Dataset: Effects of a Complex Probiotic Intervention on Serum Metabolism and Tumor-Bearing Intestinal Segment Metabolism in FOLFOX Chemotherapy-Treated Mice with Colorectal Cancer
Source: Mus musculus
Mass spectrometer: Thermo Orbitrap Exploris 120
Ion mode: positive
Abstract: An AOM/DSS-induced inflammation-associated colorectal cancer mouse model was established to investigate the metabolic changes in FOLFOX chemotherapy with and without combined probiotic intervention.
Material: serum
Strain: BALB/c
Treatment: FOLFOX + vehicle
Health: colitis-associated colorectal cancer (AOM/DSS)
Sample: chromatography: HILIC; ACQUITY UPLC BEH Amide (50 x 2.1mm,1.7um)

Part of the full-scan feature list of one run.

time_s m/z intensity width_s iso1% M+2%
109 565.328 5.0e5 3 - -
109 97.076 4.0e5 4 - -
109 99.055 3.2e5 4 - -
109 130.590 3.1e5 3 - -
109 174.149 3.1e5 3 - -
109 560.312 3.3e6 5 29 -
109 647.512 2.5e6 5 39 -
109 102.128 2.5e6 5 - -
109 140.002 2.3e6 10 - -
109 502.328 1.2e6 5 - -
109 115.967 1.2e6 3 33 -
109 504.343 1.1e6 5 - -
109 827.663 1.0e6 6 - -
109 999.680 9.4e5 3 - -
109 130.061 8.4e5 3 - -
109 116.079 6.6e5 3 - -
109 592.436 5.3e5 5 - -
109 1032.705 4.9e5 3 - -
109 100.039 4.8e5 6 - -
109 274.274 4.5e5 13 - -
109 90.091 4.3e5 6 - -
109 159.076 3.9e5 5 - -
109 84.044 2.6e5 3 - -
110 1050.662 1.4e6 6 - -
110 1103.796 1.2e6 4 50 -
110 1048.657 7.0e5 3 - -
110 602.416 6.3e5 4 - -
111 829.678 2.8e6 9 59 -
111 1037.656 1.9e6 4 76 -
111 1029.686 1.7e6 4 77 -
111 975.680 1.4e6 3 49 -
111 158.012 1.1e6 11 - -
111 1027.665 1.0e6 3 - -
111 1100.771 7.6e5 3 104 -
111 130.086 7.5e5 4 - -
111 384.273 7.3e5 4 - -
111 113.077 5.6e5 3 - -
111 578.330 4.9e5 3 - -
111 987.676 4.3e5 3 - -
111 219.076 4.0e5 6 - -
